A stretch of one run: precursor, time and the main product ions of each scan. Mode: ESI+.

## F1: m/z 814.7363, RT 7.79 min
{86.098;3, 125.000;9, 184.073;100, 184.961;4, 185.075;37, 613.607;2, 634.614;4, 652.622;4, 737.595;2, 796.674;33, 812.086;13}

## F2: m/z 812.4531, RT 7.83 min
{264.268;13, 265.271;12, 266.275;4, 612.605;3, 613.608;6, 614.613;14, 616.626;2, 630.616;8, 631.620;19, 632.623;41, 649.630;3, 650.635;8, 792.669;2, 793.672;13, 794.673;100}

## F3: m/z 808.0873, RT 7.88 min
{184.073;25, 245.223;15, 262.254;47, 264.262;8, 280.268;14, 294.308;12, 307.291;7, 384.381;10, 387.291;40, 388.292;68, 392.291;30, 393.299;24, 415.321;37, 416.324;54, 417.329;9, 419.355;15, 420.322;18, 421.326;29, 510.316;8, 616.592;16, 628.599;95, 646.605;100, 666.581;51, 667.584;26, 749.622;19, 790.634;9, 790.655;26, 806.036;7}

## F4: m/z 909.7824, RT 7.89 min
{264.268;9, 490.357;5, 491.362;6, 612.605;11, 614.629;2, 630.618;37, 648.627;7, 792.665;100, 810.681;58, 849.632;3, 909.783;63}

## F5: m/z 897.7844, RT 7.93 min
{88.112;3, 184.072;5, 207.997;3, 262.252;3, 264.271;2, 600.606;1, 612.595;3, 616.598;1, 630.616;18, 634.615;1, 648.626;2, 659.633;2, 689.642;3, 690.642;2, 711.644;1, 712.631;8, 780.659;1, 792.668;45, 796.666;5, 810.678;26, 821.685;1, 837.640;1, 839.633;1, 839.694;22, 897.774;100}

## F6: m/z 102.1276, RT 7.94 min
{58.069;3, 60.048;84, 60.084;26, 102.129;100}

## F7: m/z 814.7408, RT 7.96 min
{125.000;4, 184.073;75, 185.075;22, 252.267;2, 264.268;14, 604.599;6, 616.600;35, 618.615;5, 632.625;3, 633.633;5, 634.615;52, 650.639;3, 651.645;8, 652.645;27, 796.662;100, 812.080;6}

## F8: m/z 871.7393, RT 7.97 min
{184.074;11, 632.620;2, 633.639;4, 650.644;4, 651.647;8, 674.644;4, 686.611;6, 692.654;10, 795.700;1, 811.663;2, 812.700;3, 813.674;61, 836.693;2, 854.703;10, 871.748;100}

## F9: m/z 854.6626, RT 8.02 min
{162.956;1, 184.072;8, 264.267;1, 292.299;2, 632.630;1, 644.628;1, 650.632;1, 656.630;8, 658.642;1, 674.637;22, 692.649;20, 795.532;6, 836.694;25, 854.659;100}

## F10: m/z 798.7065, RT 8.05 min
{252.269;3, 264.269;18, 282.280;4, 588.606;4, 600.605;22, 602.620;4, 618.615;56, 636.627;10, 780.666;100}

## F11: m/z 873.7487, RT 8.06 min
{184.073;26, 687.624;7, 688.630;73, 694.663;3, 810.678;3, 815.695;100, 842.660;3, 856.714;3}

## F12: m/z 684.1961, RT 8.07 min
{147.068;1, 207.037;2, 221.086;3, 267.000;3, 281.051;3, 295.102;1, 324.985;1, 341.016;17, 355.070;9, 400.984;2, 415.028;1, 429.087;26, 475.005;1, 489.054;2, 651.139;1, 682.001;1, 684.198;100}

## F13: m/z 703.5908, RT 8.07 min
{59.063;45, 184.072;92, 247.243;6, 266.282;9, 267.287;7, 279.271;13, 313.265;13, 313.281;14, 314.283;11, 339.287;100, 340.289;56, 340.305;18, 340.320;7, 364.264;30, 365.260;39, 390.266;25, 391.280;8, 419.253;25, 420.253;15, 463.312;9, 562.519;74, 605.518;10, 605.545;26, 605.573;10, 685.553;17}

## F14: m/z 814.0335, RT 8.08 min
{125.000;3, 184.073;100, 264.269;2, 632.631;3, 633.634;20, 650.641;4, 651.646;25, 795.681;18, 811.084;3}

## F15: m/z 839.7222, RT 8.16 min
{184.073;61, 264.269;9, 265.273;6, 292.301;4, 293.300;3, 634.582;4, 641.642;11, 656.564;11, 658.644;7, 659.650;43, 676.657;3, 677.662;17, 780.555;20, 821.702;100}

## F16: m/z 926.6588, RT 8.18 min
{184.073;7, 448.346;7, 508.364;11, 866.639;9, 868.674;100, 926.654;81}

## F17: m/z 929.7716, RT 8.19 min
{102.129;6, 184.073;10, 264.266;3, 630.614;5, 631.628;3, 632.625;6, 648.630;4, 649.622;3, 649.646;2, 650.635;9, 810.681;11, 811.681;7, 812.688;30, 816.651;3, 828.674;3, 828.705;3, 830.703;8, 842.660;100, 869.634;2, 870.695;2, 871.680;13, 871.715;4}

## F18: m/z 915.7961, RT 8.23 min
{88.113;4, 184.075;3, 264.268;2, 630.611;2, 632.636;3, 648.628;7, 666.664;2, 732.592;4, 794.665;3, 794.693;3, 795.685;5, 796.525;1, 796.676;4, 810.682;22, 812.692;3, 813.698;3, 814.696;3, 816.640;10, 816.716;2, 828.677;3, 828.701;4, 842.642;1, 842.680;2, 855.580;2, 855.610;2, 856.577;4, 857.671;4, 915.792;100}

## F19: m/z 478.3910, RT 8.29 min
{88.113;100, 434.274;3, 478.384;87}

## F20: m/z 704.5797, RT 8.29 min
{155.012;1, 175.147;1, 184.073;5, 185.076;2, 243.207;1, 261.223;2, 263.240;1, 265.252;2, 268.300;1, 313.275;1, 317.246;2, 341.287;1, 364.271;1, 365.264;1, 392.305;1, 405.301;12, 407.314;24, 409.330;15, 419.259;1, 543.475;1, 563.528;1, 599.502;24, 606.543;1, 669.537;1, 669.551;1, 687.557;7, 702.325;1, 704.575;100}

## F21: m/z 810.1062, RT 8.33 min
{184.076;23, 264.271;26, 389.309;7, 390.279;28, 393.328;10, 419.335;7, 419.373;14, 421.363;100, 484.299;15, 548.513;12, 576.511;17, 630.596;9, 632.634;13, 669.602;45, 669.644;5, 792.638;20, 792.681;34}

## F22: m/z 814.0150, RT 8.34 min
{184.073;7, 252.268;3, 264.268;21, 265.271;16, 282.279;4, 283.282;2, 603.625;4, 614.621;5, 615.625;25, 617.639;5, 632.632;14, 633.634;65, 651.646;10, 795.686;100}

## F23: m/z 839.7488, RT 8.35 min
{184.072;5, 264.268;10, 265.270;5, 641.637;12, 656.621;4, 658.645;6, 659.649;37, 677.664;5, 698.609;2, 780.612;10, 821.702;100}

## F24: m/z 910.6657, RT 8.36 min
{432.350;4, 492.370;36, 504.376;1, 552.384;2, 612.403;1, 612.431;1, 793.646;1, 850.587;2, 850.640;14, 852.679;5, 894.678;1, 910.663;100}

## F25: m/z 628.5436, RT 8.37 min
{239.240;2, 355.283;54, 383.315;15, 411.347;8, 439.387;2, 467.401;3, 523.470;22, 551.503;20, 593.555;2, 593.600;5, 611.584;3, 611.613;1, 628.550;100}

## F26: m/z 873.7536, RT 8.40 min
{184.073;20, 676.659;17, 688.628;11, 694.669;38, 815.698;100, 856.721;32}

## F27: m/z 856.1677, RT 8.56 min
{184.073;40, 292.300;5, 504.340;4, 646.648;3, 658.648;16, 661.615;4, 676.656;19, 683.591;8, 684.597;7, 694.661;2, 714.646;16, 715.645;5, 807.588;14, 808.587;10, 838.707;55, 844.674;100, 845.677;88, 846.690;4, 856.163;33}

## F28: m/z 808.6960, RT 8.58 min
{184.074;1, 252.271;1, 264.267;13, 278.282;1, 282.279;1, 382.400;1, 392.292;1, 417.339;1, 535.420;1, 549.492;1, 616.644;1, 628.583;1, 628.636;8, 630.657;1, 646.638;2, 646.664;1, 667.604;1, 765.570;1, 790.648;3, 806.090;1, 808.694;100}

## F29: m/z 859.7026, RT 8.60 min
{184.074;5, 185.077;1, 265.273;2, 311.259;8, 312.260;5, 339.288;3, 340.292;3, 397.369;4, 398.368;4, 425.397;8, 426.401;10, 659.649;2, 660.655;2, 661.614;6, 661.657;5, 662.613;43, 674.615;1, 677.655;2, 678.662;3, 679.617;1, 679.664;7, 680.624;11, 697.679;4, 839.722;1, 840.719;1, 841.718;31, 842.668;1, 859.696;100}

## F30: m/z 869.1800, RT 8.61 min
{146.982;5, 184.073;79, 185.076;5, 504.335;5, 661.598;3, 661.620;3, 663.634;2, 683.570;2, 683.591;6, 684.598;8, 685.597;14, 686.611;2, 687.628;4, 688.629;3, 709.603;7, 710.611;7, 807.580;12, 808.582;8, 809.590;16, 810.584;5, 833.602;13, 834.574;2, 834.601;5, 844.674;84, 845.673;72, 866.654;100, 867.658;84, 869.169;63}

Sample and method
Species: Mus musculus
Material: sciatic nerve
Health: control
Enos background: +/+
Genotype: db/m
Title: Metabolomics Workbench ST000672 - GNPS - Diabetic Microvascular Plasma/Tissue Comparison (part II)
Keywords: Metabolomics Workbench, ST000672, MS analysis
MassIVE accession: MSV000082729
